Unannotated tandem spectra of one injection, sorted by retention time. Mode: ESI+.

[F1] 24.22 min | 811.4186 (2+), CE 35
1222.534:8 1166.599:6 1165.561:21 1164.667:11 1066.530:10 801.964:6 794.101:6 788.479:25 737.470:30 736.762:100 722.866:13 680.989:16 680.261:56 666.197:12

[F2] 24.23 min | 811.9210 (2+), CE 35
1223.568:6 1166.536:18 1165.494:12 1164.583:7 794.144:13 789.547:8 788.779:27 737.542:100 736.896:61 723.363:20 680.999:55 680.181:28 667.051:13 666.152:7

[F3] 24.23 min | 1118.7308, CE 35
1101.059:41 1100.305:23 1089.691:100 1083.012:70 1074.560:43 956.383:80 938.254:74 894.784:98 816.828:31 807.540:15 760.300:40 695.329:44 636.609:22 600.087:32

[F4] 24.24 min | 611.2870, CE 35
579.252:43 450.236:100 449.269:63 448.308:19 438.277:12 437.175:9 399.289:81 398.268:58 397.241:38 370.251:8 367.232:12 366.210:9 196.175:9 195.087:15

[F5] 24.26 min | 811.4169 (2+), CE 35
1222.580:7 1165.515:17 1164.484:8 1066.468:6 793.699:6 788.501:17 737.880:6 736.931:100 728.195:6 722.739:8 680.989:16 680.243:42 666.906:5 666.161:10

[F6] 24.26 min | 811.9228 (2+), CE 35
1166.505:17 1165.514:7 1164.652:5 794.508:9 793.680:6 788.980:23 737.420:100 736.572:25 723.434:14 681.456:11 680.672:36 679.955:10 666.985:10 666.182:6

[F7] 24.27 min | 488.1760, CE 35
470.157:10 452.098:37 444.065:14 434.041:34 402.117:21 347.978:50 330.207:16 306.039:27 288.138:35 281.976:100 239.938:66 198.061:34 196.132:27 178.178:55

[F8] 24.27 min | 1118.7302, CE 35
1109.076:21 1100.197:84 1099.058:10 1090.062:89 1088.805:45 1082.328:100 1074.357:31 1064.061:13 1031.340:49 971.558:21 944.095:14 876.404:35 870.270:13 843.179:27

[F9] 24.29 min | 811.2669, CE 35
802.064:3 801.450:3 794.134:4 793.307:7 788.503:10 787.818:8 737.431:12 736.584:100 727.619:5 722.678:12 680.948:6 680.060:43 665.981:13

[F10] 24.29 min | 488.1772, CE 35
469.766:17 452.034:77 443.932:16 434.086:53 401.961:18 348.024:83 330.051:19 306.052:31 288.083:47 281.969:100 240.105:59 198.082:33 196.069:29 178.207:50

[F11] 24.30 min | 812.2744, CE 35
803.012:4 795.052:7 794.170:12 789.088:27 737.920:57 737.171:100 729.030:4 728.158:5 723.626:14 722.744:6 681.194:47 680.327:32 667.060:13 666.118:7

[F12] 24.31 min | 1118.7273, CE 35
1100.060:39 1086.127:53 1082.443:53 1077.831:57 1074.279:19 1020.227:23 972.193:39 956.122:100 778.293:49 756.590:45 545.414:65 414.276:24 381.108:57

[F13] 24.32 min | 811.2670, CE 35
801.664:5 794.021:4 793.078:6 788.964:4 788.047:17 737.387:15 736.548:100 728.082:4 722.599:12 680.917:7 680.079:50 666.907:2 666.043:12 308.292:3

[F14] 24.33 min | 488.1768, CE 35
451.971:68 434.039:48 426.067:15 402.132:29 348.052:78 330.047:18 306.074:37 288.205:52 282.040:100 264.170:18 240.029:91 198.119:36 196.112:33 178.086:56

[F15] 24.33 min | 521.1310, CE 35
502.978:4 485.205:2 381.109:3 339.084:2 315.073:4 273.052:100 153.023:6

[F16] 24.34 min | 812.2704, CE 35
794.701:18 790.013:4 789.254:21 738.387:14 737.657:100 736.703:27 729.062:4 723.563:13 722.755:4 681.931:5 681.064:47 680.237:23 667.132:13 666.091:5

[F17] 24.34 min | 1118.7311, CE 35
1100.541:18 1086.043:14 1080.846:100 1043.334:11 956.059:12 938.230:19 794.806:12 776.244:10 707.937:8 635.468:45 544.484:6 527.305:16 471.199:37 450.195:8

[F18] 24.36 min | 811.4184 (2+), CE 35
1222.588:9 1166.629:5 1165.502:18 1164.507:8 1066.475:6 794.097:6 793.398:5 788.521:26 737.451:34 736.795:100 722.816:11 680.958:17 680.195:51 666.249:13

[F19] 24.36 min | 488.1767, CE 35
470.028:26 451.887:75 434.002:37 402.098:15 348.116:81 329.992:13 306.070:53 288.069:57 282.026:100 264.003:16 239.945:72 198.113:35 196.187:43 178.121:59

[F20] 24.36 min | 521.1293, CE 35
503.030:4 381.095:3 315.136:4 297.228:3 273.083:100 153.126:5

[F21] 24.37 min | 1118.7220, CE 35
1082.692:100 956.233:43 954.908:6 938.461:44 811.622:15 791.660:46 643.523:11 344.991:27

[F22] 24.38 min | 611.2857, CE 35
579.233:52 450.268:100 449.331:73 448.222:18 438.339:13 437.221:9 399.304:84 398.322:74 397.245:32 370.286:11 367.212:14 366.208:11 196.143:9 195.051:16

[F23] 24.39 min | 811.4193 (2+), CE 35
1222.526:8 1166.468:6 1165.471:19 1164.451:8 1066.454:7 1065.458:5 802.147:5 793.695:11 788.526:24 737.394:28 736.790:100 722.859:13 680.346:63 666.183:11

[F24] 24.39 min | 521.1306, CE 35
503.162:4 485.047:2 381.145:3 315.065:4 297.218:3 273.066:100 152.989:4

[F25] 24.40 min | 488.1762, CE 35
478.726:20 452.032:58 434.129:50 407.870:18 406.939:21 402.290:22 348.078:100 306.030:39 288.143:48 282.000:55 239.888:52 198.002:26 196.116:31 177.998:52

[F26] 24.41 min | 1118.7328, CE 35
1099.645:47 1090.461:75 1086.367:52 1082.466:100 956.649:81 938.460:26 869.750:42 868.006:91 794.503:26 775.917:25 749.407:55 546.882:14 483.438:21 364.186:21

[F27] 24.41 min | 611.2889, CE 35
579.258:47 450.315:100 449.270:62 448.400:20 438.129:11 437.202:9 399.276:83 398.356:69 397.311:41 370.256:8 367.260:14 366.244:12 196.079:10 195.154:11

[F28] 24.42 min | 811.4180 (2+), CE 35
1222.437:8 1165.524:18 1164.598:7 1066.460:8 1065.511:6 793.582:11 789.023:8 788.391:12 737.450:35 736.773:100 722.785:13 680.961:14 680.220:47 666.224:12

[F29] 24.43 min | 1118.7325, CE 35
1100.703:78 1086.700:41 1074.426:26 939.139:57 854.076:100 852.045:37 776.396:92 638.393:98 585.619:55 547.988:23 515.285:23 499.298:81 371.452:29 365.326:31

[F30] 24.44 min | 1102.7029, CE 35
1084.446:46 1044.296:41 971.307:8 893.334:13 892.274:20 666.242:100 665.273:73 648.353:32 647.405:26 608.260:8 607.397:7 504.388:7 486.291:18 485.333:18

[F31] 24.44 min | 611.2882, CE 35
593.288:8 579.174:48 450.182:100 449.176:56 448.182:15 438.211:12 437.256:8 399.210:81 398.213:53 397.242:32 370.152:11 367.274:11 196.108:8 195.022:9

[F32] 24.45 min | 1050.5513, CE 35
1032.472:30 918.476:100 900.447:11 888.375:12 756.562:8 738.415:5 594.508:10 576.389:5 432.419:5 414.416:4

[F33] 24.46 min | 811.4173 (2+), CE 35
1222.467:5 1165.473:15 1164.473:7 1066.467:6 793.615:7 789.126:6 788.327:12 737.918:5 736.941:100 728.361:4 722.937:11 681.004:9 680.229:38 666.204:11

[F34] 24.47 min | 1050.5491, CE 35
1032.474:31 918.476:100 900.446:12 888.526:13 756.547:9 738.508:4 594.390:10 576.568:6 432.349:6 414.467:4

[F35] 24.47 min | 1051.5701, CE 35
1033.549:34 919.463:100 918.585:15 901.583:10 900.644:3 889.546:11 757.553:5 756.547:3 739.550:4 595.519:8 594.484:4 577.502:3 576.431:2 432.435:3

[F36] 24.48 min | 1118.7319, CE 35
1101.314:100 1100.047:41 956.315:50 949.952:75 938.140:20 794.532:27 789.721:62 728.902:14 701.456:45 616.369:11 489.431:52 365.280:22

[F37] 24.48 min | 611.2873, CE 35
579.464:31 578.819:11 450.223:100 449.233:60 448.287:18 438.305:9 437.197:7 399.257:81 398.250:59 397.217:33 370.268:10 367.229:9 366.234:9 195.114:10

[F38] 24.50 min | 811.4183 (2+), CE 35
1222.578:6 1166.475:6 1165.527:16 1164.509:6 1066.392:5 995.467:4 793.681:7 788.536:15 737.903:5 736.941:100 722.884:10 680.556:36 679.946:12 666.194:12

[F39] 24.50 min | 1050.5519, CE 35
1032.527:34 918.446:100 900.488:13 888.463:10 756.523:7 738.447:4 594.394:10 576.391:6 432.443:6 414.412:4

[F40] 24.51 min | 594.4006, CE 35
576.435:100 559.441:2 435.223:5 432.447:5 273.182:4 255.227:13

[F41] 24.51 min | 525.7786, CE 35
509.741:37 508.087:54 507.192:88 502.675:21 490.059:24 482.359:17 481.371:100 453.092:29 446.289:21 439.211:19 404.683:33 386.766:26 331.225:19 277.282:18

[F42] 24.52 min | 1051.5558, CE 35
1033.558:39 919.571:100 918.692:18 901.431:12 900.666:4 889.592:8 757.551:6 756.665:3 739.360:4 595.448:11 594.425:5 577.472:4 433.316:3 432.439:3

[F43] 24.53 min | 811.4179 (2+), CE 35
1222.495:7 1166.476:8 1165.554:18 1164.615:10 1066.527:9 794.017:8 788.503:24 737.469:33 736.773:100 728.078:7 722.815:12 680.956:15 680.236:55 666.276:16

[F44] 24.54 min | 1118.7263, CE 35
1100.072:30 1074.611:100 1015.278:27 989.529:12 956.151:17 903.788:22 872.606:15 673.289:30 617.944:56 598.167:36 508.987:11

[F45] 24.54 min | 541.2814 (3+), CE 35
737.417:3 736.507:100 680.175:5 582.881:3 525.616:7 509.721:9 497.893:3 491.344:11

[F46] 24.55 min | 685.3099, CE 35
675.406:62 667.180:93 641.095:100 639.362:31 603.999:26 575.633:60 574.612:25 522.887:45 521.883:35 475.068:29 439.373:25 437.338:51 433.172:24 257.171:51

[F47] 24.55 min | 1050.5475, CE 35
1032.584:38 918.478:100 900.425:10 888.561:15 756.515:7 738.505:7 594.531:12 576.462:7 432.466:7 414.339:3

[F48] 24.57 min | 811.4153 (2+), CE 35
1222.554:7 1166.435:7 1165.496:16 1164.510:7 1066.419:6 794.105:6 788.478:20 736.990:100 736.326:9 723.513:7 722.742:11 681.005:14 680.233:36 666.201:11

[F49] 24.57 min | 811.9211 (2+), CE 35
1223.574:9 1166.531:20 1165.630:17 1164.551:9 1066.549:9 794.056:23 788.977:31 738.058:35 737.370:100 736.754:54 723.335:19 680.891:68 680.168:25 666.659:18

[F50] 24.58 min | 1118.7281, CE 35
1103.942:33 1100.866:12 1042.201:20 1002.949:29 956.213:92 942.654:16 938.150:69 838.630:26 795.165:25 794.152:54 776.305:100 647.115:49 632.545:69 507.223:50

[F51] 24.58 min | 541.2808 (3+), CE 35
737.420:3 736.540:100 680.058:5 582.881:2 525.586:5 509.728:8 497.576:3 491.348:10

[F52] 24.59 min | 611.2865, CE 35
579.448:33 578.832:13 450.240:100 449.229:65 448.219:17 438.273:13 437.189:12 399.271:94 398.265:67 397.255:34 367.214:11 366.256:12 196.055:8 195.097:15

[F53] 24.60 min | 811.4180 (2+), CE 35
1222.538:6 1166.562:5 1165.506:20 1164.491:7 1066.464:7 995.312:4 793.684:11 788.656:21 737.941:7 736.913:100 728.093:4 723.027:13 680.368:55 666.462:9

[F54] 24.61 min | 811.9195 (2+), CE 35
1223.441:7 1166.544:11 1165.540:8 1066.474:6 802.683:5 794.184:12 788.906:22 738.039:21 737.105:100 723.221:12 681.476:10 680.687:31 679.919:10 666.993:12

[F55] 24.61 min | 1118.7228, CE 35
1100.363:25 1074.684:26 956.106:92 954.074:42 939.579:21 937.982:62 832.329:47 794.352:100 776.681:55 647.084:20 525.619:33 511.995:29

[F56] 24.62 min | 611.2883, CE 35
579.220:51 450.265:100 449.190:60 448.233:17 438.184:13 437.134:11 399.215:72 398.237:59 397.243:32 370.238:9 367.276:8 366.256:8 196.167:9 195.142:13

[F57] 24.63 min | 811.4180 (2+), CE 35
1222.596:8 1166.479:7 1165.551:20 1164.521:10 1066.488:7 793.583:9 788.367:21 737.632:25 736.802:100 728.141:6 722.735:9 680.477:59 679.812:11 666.181:12

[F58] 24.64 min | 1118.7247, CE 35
1074.234:69 1068.157:53 1064.649:52 1042.902:18 1015.719:34 956.258:100 955.286:21 946.039:15 827.219:16 794.504:19 776.401:25 718.210:24 661.636:14 626.467:38

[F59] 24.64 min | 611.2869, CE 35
579.240:42 450.360:100 449.343:58 448.242:14 438.181:9 437.201:9 399.297:79 398.320:53 397.351:37 370.241:7 369.287:9 367.173:8 196.215:8 195.092:10

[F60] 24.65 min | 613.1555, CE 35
595.062:76 580.268:19 451.172:67 450.237:45 449.272:18 448.269:100 400.191:41 399.221:27 398.409:30 397.051:13 331.059:23 324.991:16 289.075:20 195.116:13

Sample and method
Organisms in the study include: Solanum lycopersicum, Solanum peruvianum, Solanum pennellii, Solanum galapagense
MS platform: LTQ-FT (Thermo Fisher Scientific)
Run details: tissue: fruit; organism: Solanum lycopersicum; cultivar: Micro-Tom
Data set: Comparison of fruit metabolites among tomato varieties 2
